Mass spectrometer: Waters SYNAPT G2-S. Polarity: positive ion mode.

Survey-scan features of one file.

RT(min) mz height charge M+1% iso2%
0.40 599.431 3.4e3 1 49 49
0.40 429.371 3.4e3 - - -
0.40 537.410 3.3e3 - - -
0.40 817.541 3.3e3 - - -
0.40 621.416 3.2e3 - - -
0.40 635.380 3.1e3 - - -
0.40 577.390 2.8e3 - - -
0.40 972.715 2.7e3 1 82 -
0.40 555.297 2.7e3 - - -
0.40 555.409 2.6e3 - - -
0.40 489.208 2.6e3 - - -
0.40 445.311 2.5e3 - - -
0.40 736.589 2.5e3 - - -
0.40 836.592 2.4e3 1 55 -
0.40 679.404 2.3e3 - - -
0.40 613.339 2.3e3 - - -
0.40 643.349 2.3e3 - - -
0.40 78.034 2.3e3 - - -
0.40 709.468 2.3e3 - - -
0.40 409.183 2.3e3 - - -
0.40 379.702 2.2e3 - - -
0.40 366.372 2.2e3 - - -
0.40 665.396 2.2e3 - - -
0.40 250.177 2.2e3 - - -
0.40 861.568 2.2e3 - - -
0.40 823.312 2.1e3 - - -
0.40 687.375 2.1e3 - - -
0.40 643.458 2.1e3 - - -
0.40 549.337 2.1e3 - - -
0.40 889.618 2.0e3 1 69 -
0.40 692.563 2.0e3 - - -
0.40 753.492 2.0e3 - - -
0.40 312.325 2.0e3 - - -
0.40 401.286 1.9e3 - - -
0.40 365.156 1.9e3 - - -
0.40 497.234 1.9e3 - - -
0.40 731.402 1.9e3 - - -
0.40 780.616 1.9e3 - - -
0.40 511.272 1.8e3 - - -
0.40 443.351 1.8e3 - - -
